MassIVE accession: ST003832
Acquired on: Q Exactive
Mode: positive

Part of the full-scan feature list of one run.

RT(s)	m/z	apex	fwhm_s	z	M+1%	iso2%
464	123.097	3.6e4	12	-	-	-
465	261.083	2.9e5	14	-	-	-
465	464.081	2.4e5	41	-	-	-
465	252.009	1.3e5	24	-	-	-
465	232.031	8.8e4	21	-	-	-
465	388.067	4.5e4	24	-	-	-
465	279.093	4.2e4	27	-	-	-
465	207.018	4.0e4	26	-	-	-
465	302.086	3.5e4	18	-	-	-
467	277.089	2.3e5	15	-	-	-
467	402.075	1.1e5	14	-	-	-
468	364.156	2.8e5	20	-	-	-
468	367.085	2.3e5	11	-	-	-
468	294.132	2.1e5	15	-	-	-
468	222.043	1.8e5	23	-	-	-
468	190.082	1.8e5	18	-	-	-
468	296.148	1.6e5	14	-	-	-
468	354.128	1.5e5	17	-	-	-
468	290.134	1.1e5	15	-	-	-
468	271.042	4.2e4	11	-	-	-
468	291.129	4.1e4	14	-	-	-
468	247.057	4.1e4	11	-	-	-
470	218.114	3.7e5	15	-	-	-
470	211.012	2.2e5	15	-	-	-
470	276.119	1.9e5	15	-	-	-
470	236.064	1.5e5	15	-	-	-
470	459.126	1.4e5	51	-	-	-
470	236.014	1.0e5	24	-	-	-
471	231.109	3.9e5	18	1	9	-
471	201.087	3.5e5	14	1	10	-
471	230.113	2.7e5	18	-	-	-
471	385.128	2.5e5	17	-	-	-
471	183.077	5.5e4	14	-	-	-
471	274.187	5.2e4	9	-	-	-
471	156.991	4.1e4	34	-	-	-
473	252.108	4.6e5	70	-	-	-
473	378.114	3.9e5	21	1	15	-
473	277.103	3.9e5	57	1	16	-
473	257.027	1.1e5	21	-	-	-
473	243.097	4.4e4	14	-	-	-
473	296.085	4.3e4	18	-	-	-
473	244.080	3.9e4	15	-	-	-
473	213.087	3.6e4	29	-	-	-
474	213.123	1.3e5	56	-	-	-
474	400.096	7.4e4	18	-	-	-
474	296.072	5.2e4	20	-	-	-
474	322.124	5.1e4	26	-	-	-
474	226.050	4.4e4	11	-	-	-
474	354.043	3.9e4	18	-	-	-
474	319.113	3.7e4	15	-	-	-
476	106.086	1.9e5	25	-	-	-
476	164.067	1.1e5	40	-	-	-
476	344.115	1.1e5	16	-	-	-
476	338.101	9.6e4	9	-	-	-
476	379.098	9.2e4	24	-	-	-
476	350.100	6.7e4	12	-	-	-
476	488.142	5.9e4	62	-	-	-
476	423.105	5.4e4	24	-	-	-
476	146.081	5.4e4	33	-	-	-
476	174.998	4.8e4	24	-	-	-
477	218.988	8.7e4	15	-	-	-
477	230.186	8.5e4	21	-	-	-
477	158.093	5.7e4	15	-	-	-
477	392.059	4.3e4	38	-	-	-
477	193.083	4.2e4	10	-	-	-
479	275.074	7.1e4	42	-	-	-
479	188.035	5.1e4	10	-	-	-
479	482.131	4.4e4	11	-	-	-
480	244.129	1.6e5	24	-	-	-
480	163.108	1.4e5	13	-	-	-
480	156.040	7.2e4	19	-	-	-
480	306.129	6.5e4	19	-	-	-
480	75.026	5.3e4	9	-	-	-
480	537.166	5.0e4	54	-	-	-
480	418.978	4.7e4	13	-	-	-
480	470.040	3.8e4	10	-	-	-
480	229.199	3.5e4	10	-	-	-
482	74.023	1.2e5	15	-	-	-
482	78.036	6.6e4	10	-	-	-
483	279.046	2.2e5	15	-	-	-
483	77.027	2.0e5	13	-	-	-
483	123.040	1.2e5	43	-	-	-
483	171.070	1.1e5	13	-	-	-
483	174.071	1.1e5	15	-	-	-
483	575.968	8.9e4	10	-	-	-
483	261.108	7.5e4	34	-	-	-
483	153.040	6.3e4	15	-	-	-
483	255.008	5.4e4	23	-	-	-
483	116.039	4.9e4	18	-	-	-
483	231.124	4.5e4	41	-	-	-
483	155.107	4.4e4	47	-	-	-
483	281.043	4.1e4	9	-	-	-
485	810.132	3.8e5	13	1	35	-
485	442.978	3.6e5	13	1	21	-
485	592.994	1.5e5	12	1	41	-
485	189.051	1.3e5	38	-	-	-
485	229.043	1.2e5	16	-	-	-
485	367.094	7.1e4	12	-	-	-
485	178.159	6.5e4	67	-	-	-
485	383.153	5.8e4	10	-	-	-
485	409.126	5.8e4	19	-	-	-
485	301.053	5.2e4	41	-	-	-
485	159.186	4.6e4	40	-	-	-
485	177.160	4.4e4	29	-	-	-
485	433.095	4.4e4	16	-	-	-
485	313.175	4.1e4	29	-	-	-
485	428.139	3.9e4	10	-	-	-
486	312.996	7.3e4	16	-	-	-
486	320.072	6.5e4	12	-	-	-
486	225.048	6.4e4	9	-	-	-
486	316.063	6.3e4	21	-	-	-
486	167.053	6.0e4	13	-	-	-
486	474.165	4.0e4	15	-	-	-
488	173.066	1.3e5	16	-	-	-
488	136.112	1.1e5	104	-	-	-
488	107.065	5.9e4	10	-	-	-
488	272.134	5.7e4	33	-	-	-
488	209.003	4.9e4	7	-	-	-
488	191.111	4.0e4	7	-	-	-
488	309.988	3.9e4	15	-	-	-
489	414.104	1.2e5	27	-	-	-
489	177.088	8.0e4	16	-	-	-
489	168.077	7.4e4	12	-	-	-
489	255.107	5.3e4	12	-	-	-
491	247.129	3.0e5	18	-	-	-
491	331.044	7.9e4	7	-	-	-
491	347.088	7.8e4	7	-	-	-
491	345.045	5.9e4	12	-	-	-
491	377.099	5.1e4	16	-	-	-
492	167.045	3.4e5	16	-	-	-
492	137.035	2.5e5	15	-	-	-
492	326.088	1.8e5	15	-	-	-
492	178.123	1.7e5	52	-	-	-
492	216.050	1.4e5	13	-	-	-
492	760.583	1.4e5	37	-	-	-
492	236.150	9.8e4	16	-	-	-
492	462.141	9.6e4	13	-	-	-
492	181.008	9.2e4	16	-	-	-
492	279.118	8.6e4	16	-	-	-
492	325.092	4.7e4	10	-	-	-
492	423.183	4.3e4	13	-	-	-
494	232.081	3.1e5	35	-	-	-
494	472.168	1.5e5	10	-	-	-
494	138.079	1.2e5	12	-	-	-
494	362.071	1.1e5	18	-	-	-
494	209.049	1.1e5	15	-	-	-
494	171.029	9.3e4	28	-	-	-
494	260.076	8.7e4	31	-	-	-
494	361.124	8.1e4	30	-	-	-
494	160.061	7.8e4	19	-	-	-
494	361.208	7.4e4	15	-	-	-
494	72.044	5.0e4	28	-	-	-
495	143.045	4.2e5	50	-	-	-
495	294.082	2.4e5	27	-	-	-
495	336.092	2.1e5	21	-	-	-
495	186.076	1.2e5	25	-	-	-
495	378.083	1.0e5	12	-	-	-
495	386.109	9.9e4	13	-	-	-
495	340.104	8.8e4	12	-	-	-
495	368.099	6.4e4	30	-	-	-
495	356.118	5.9e4	16	-	-	-
495	440.120	5.9e4	21	-	-	-
495	258.060	5.7e4	21	-	-	-
495	400.243	5.1e4	33	-	-	-
495	789.617	4.0e4	24	-	-	-
497	378.114	4.3e5	15	1	18	-
497	162.040	3.5e5	25	-	-	-
497	295.051	3.3e5	13	1	16	-
497	442.117	3.1e5	13	1	17	-
497	265.103	2.1e5	31	-	-	-
497	441.118	1.8e5	15	-	-	-
497	235.062	1.7e5	13	-	-	-
497	411.104	1.5e5	15	-	-	-
497	321.092	1.5e5	22	-	-	-
497	319.124	1.3e5	13	-	-	-
497	344.090	1.2e5	10	-	-	-
497	399.129	1.1e5	27	-	-	-
497	369.094	1.0e5	13	-	-	-
497	339.120	8.3e4	9	-	-	-
497	412.066	8.2e4	12	-	-	-
497	200.040	7.2e4	16	-	-	-
497	761.586	7.1e4	21	-	-	-
497	311.028	5.6e4	10	-	-	-
497	101.023	5.1e4	10	-	-	-
497	417.113	4.4e4	9	-	-	-
498	173.021	4.0e5	12	-	-	-
498	400.125	3.9e5	24	1	14	-
498	332.063	3.8e5	15	-	-	-
498	319.009	3.5e5	13	-	-	-
498	391.080	3.3e5	12	-	-	-
498	98.984	2.5e5	10	-	-	-
498	214.071	2.2e5	15	-	-	-
498	227.102	2.2e5	25	-	-	-
498	305.110	2.1e5	10	-	-	-
498	178.071	2.0e5	24	-	-	-
498	279.071	1.9e5	15	-	-	-
498	239.066	1.9e5	13	-	-	-
498	333.092	1.9e5	16	-	-	-
498	245.113	1.8e5	22	-	-	-
498	220.082	1.4e5	30	-	-	-
498	263.057	1.4e5	15	-	-	-
498	336.077	1.4e5	13	-	-	-
498	102.128	1.3e5	41	-	-	-
498	382.115	1.3e5	13	-	-	-
498	280.071	1.3e5	15	-	-	-
498	328.087	1.2e5	12	-	-	-
498	458.076	1.1e5	9	-	-	-
498	410.041	9.1e4	12	-	-	-
498	390.084	8.8e4	10	-	-	-
498	471.112	7.9e4	10	-	-	-
498	129.035	7.9e4	13	-	-	-
498	189.040	7.3e4	15	-	-	-
498	285.013	7.3e4	12	-	-	-
498	476.087	7.3e4	7	-	-	-
498	292.066	6.9e4	18	-	-	-
498	463.032	6.5e4	13	-	-	-
498	786.600	6.4e4	27	-	-	-
498	256.092	6.2e4	21	-	-	-
498	455.046	5.9e4	9	-	-	-
498	315.037	5.7e4	9	-	-	-
498	189.057	4.7e4	7	-	-	-
498	227.076	4.4e4	10	-	-	-
500	337.019	2.4e5	15	-	-	-
500	413.062	2.4e5	15	-	-	-
500	349.087	2.4e5	21	-	-	-
500	158.154	1.9e5	86	-	-	-
500	139.119	1.5e5	19	-	-	-
500	244.081	1.3e5	21	-	-	-
500	259.092	1.2e5	21	-	-	-
500	376.135	1.0e5	24	-	-	-
500	326.125	1.0e5	16	-	-	-
500	176.114	9.9e4	9	-	-	-
500	119.034	9.7e4	15	-	-	-
500	472.240	8.9e4	13	-	-	-
500	228.123	8.8e4	22	-	-	-
500	200.055	7.8e4	25	-	-	-
500	428.120	7.8e4	28	-	-	-
500	471.127	7.5e4	13	-	-	-
500	334.983	7.3e4	12	-	-	-
500	160.097	6.3e4	82	-	-	-
500	86.096	6.2e4	21	-	-	-
500	154.071	5.9e4	7	-	-	-
500	242.087	5.9e4	7	-	-	-
500	172.024	5.4e4	16	-	-	-
501	366.139	1.6e5	32	-	-	-
501	320.097	1.3e5	24	-	-	-
501	202.071	1.2e5	25	-	-	-
501	225.090	1.2e5	19	-	-	-
501	216.087	1.0e5	29	-	-	-
501	352.054	8.3e4	12	-	-	-
501	488.070	7.9e4	10	-	-	-
501	221.055	5.4e4	7	-	-	-
503	472.110	3.8e5	15	1	18	-
503	136.062	1.4e5	13	-	-	-
503	446.074	1.4e5	19	-	-	-
503	438.102	1.1e5	15	-	-	-
503	788.614	1.0e5	44	-	-	-
503	393.100	7.0e4	9	-	-	-
503	514.138	6.8e4	19	-	-	-
503	414.996	5.9e4	12	-	-	-
503	393.290	5.8e4	157	-	-	-
503	142.050	5.0e4	13	-	-	-
504	235.092	2.8e5	18	-	-	-
504	447.072	2.5e5	19	-	-	-
504	266.087	1.5e5	24	-	-	-
504	318.026	1.5e5	19	-	-	-
504	153.066	1.0e5	27	-	-	-
504	463.046	6.8e4	15	-	-	-
506	200.017	1.4e5	31	-	-	-
506	332.075	1.2e5	16	-	-	-
506	298.076	9.2e4	15	-	-	-
507	325.031	2.8e5	29	-	-	-
507	256.263	1.9e5	27	-	-	-
507	233.113	1.4e5	38	-	-	-
507	291.082	1.3e5	22	-	-	-
507	230.006	1.2e5	18	-	-	-
507	183.076	1.2e5	24	-	-	-
507	261.071	1.1e5	21	-	-	-
507	250.051	1.1e5	18	-	-	-
507	346.124	1.1e5	10	-	-	-
507	308.090	1.0e5	21	-	-	-
507	277.089	9.2e4	9	-	-	-
507	194.102	9.2e4	24	-	-	-
507	309.110	8.8e4	10	-	-	-
507	218.066	8.3e4	25	-	-	-
507	231.061	7.7e4	67	-	-	-
507	324.092	6.5e4	31	-	-	-
507	354.043	5.9e4	7	-	-	-
507	244.118	5.6e4	9	-	-	-
507	315.081	5.6e4	25	-	-	-
508	160.024	4.4e5	22	-	-	-
508	320.078	4.2e5	12	-	-	-
508	178.035	3.3e5	27	-	-	-
508	194.085	2.8e5	29	-	-	-
508	166.090	2.7e5	15	-	-	-
508	215.066	2.4e5	18	-	-	-
508	297.069	2.3e5	18	-	-	-
508	248.076	2.3e5	31	-	-	-
508	295.113	2.3e5	15	-	-	-
508	319.063	2.0e5	9	-	-	-
508	366.118	2.0e5	27	-	-	-
508	248.016	1.9e5	9	-	-	-
508	329.006	1.9e5	10	-	-	-
508	322.106	1.8e5	9	-	-	-
508	172.116	1.7e5	44	-	-	-
508	180.050	1.7e5	7	-	-	-
508	354.084	1.7e5	25	-	-	-
508	291.068	1.6e5	9	-	-	-
508	376.065	1.6e5	9	-	-	-
508	157.013	1.5e5	13	-	-	-
508	262.103	1.5e5	13	-	-	-
508	233.026	1.4e5	9	-	-	-
508	164.055	1.3e5	25	-	-	-
508	410.129	1.3e5	34	-	-	-
508	359.038	1.2e5	7	-	-	-
508	305.097	1.2e5	25	-	-	-
508	341.063	1.1e5	7	-	-	-
508	217.071	9.8e4	28	-	-	-
508	118.050	9.7e4	25	-	-	-
508	111.008	9.6e4	13	-	-	-
508	236.076	9.2e4	24	-	-	-
508	223.092	9.2e4	30	-	-	-
508	319.081	8.8e4	9	-	-	-
508	341.011	8.6e4	6	-	-	-
508	420.074	8.1e4	13	-	-	-
508	105.074	8.0e4	24	-	-	-
508	130.061	8.0e4	9	-	-	-
508	190.071	7.9e4	21	-	-	-
508	327.079	7.4e4	7	-	-	-
508	129.077	7.1e4	34	-	-	-
508	275.074	6.9e4	10	-	-	-
508	263.087	6.7e4	12	-	-	-
508	126.019	6.2e4	6	-	-	-
508	339.103	5.8e4	32	-	-	-
510	202.035	4.5e5	10	-	-	-
510	189.196	4.1e5	29	-	-	-
510	213.048	3.7e5	10	-	-	-
510	278.087	3.7e5	25	-	-	-
510	177.043	3.5e5	12	-	-	-
510	158.045	3.1e5	9	-	-	-
510	231.097	3.1e5	16	-	-	-
510	290.055	3.0e5	9	-	-	-
510	128.034	3.0e5	9	-	-	-
510	147.029	2.9e5	9	-	-	-
510	162.076	2.5e5	25	-	-	-
510	276.071	2.1e5	30	-	-	-
510	129.018	2.0e5	9	-	-	-
510	293.084	2.0e5	9	-	-	-
510	140.034	1.9e5	9	-	-	-
510	312.037	1.9e5	7	-	-	-
510	401.214	1.8e5	19	-	-	-
510	284.294	1.8e5	10	-	-	-
510	175.024	1.6e5	10	-	-	-
510	287.043	1.6e5	12	-	-	-
510	264.088	1.6e5	12	-	-	-
510	213.094	1.6e5	27	-	-	-
510	358.034	1.6e5	10	-	-	-
510	229.082	1.5e5	16	-	-	-
510	347.059	1.5e5	15	-	-	-
510	228.090	1.4e5	12	-	-	-
510	144.066	1.1e5	40	-	-	-
510	301.052	1.1e5	10	-	-	-
510	316.064	1.1e5	10	-	-	-
510	188.055	1.0e5	27	-	-	-
510	250.988	9.7e4	21	-	-	-
510	165.079	9.6e4	6	-	-	-
510	194.066	9.5e4	18	-	-	-
510	120.061	9.3e4	7	-	-	-
510	398.092	9.2e4	19	-	-	-
510	273.071	9.2e4	21	-	-	-
510	267.118	9.0e4	10	-	-	-
510	381.094	8.7e4	18	-	-	-
510	238.092	8.5e4	28	-	-	-
510	364.068	8.5e4	10	-	-	-
510	307.066	8.4e4	10	-	-	-
510	305.035	7.2e4	13	-	-	-
510	306.081	7.1e4	22	-	-	-
510	314.107	6.6e4	18	-	-	-
510	215.103	6.5e4	47	-	-	-
510	407.081	6.0e4	10	-	-	-
510	100.039	5.7e4	15	-	-	-
510	451.119	5.2e4	10	-	-	-
511	280.102	4.7e5	12	1	12	-
511	499.056	4.4e5	9	-	-	-
511	342.044	3.9e5	10	-	-	-
511	448.050	3.7e5	9	-	-	-
511	179.041	3.7e5	10	-	-	-
511	497.059	3.5e5	10	-	-	-
511	501.053	3.5e5	9	-	-	-
511	707.074	3.3e5	9	-	-	-
511	285.046	3.3e5	12	-	-	-
511	180.087	3.3e5	37	-	-	-
511	307.082	2.9e5	7	-	-	-
511	274.092	2.5e5	22	-	-	-
511	410.109	2.3e5	18	-	-	-
511	393.050	2.2e5	10	-	-	-
511	283.049	2.2e5	10	-	-	-
511	117.114	2.2e5	12	-	-	-
511	721.053	2.0e5	9	-	-	-
511	503.050	1.6e5	9	-	-	-
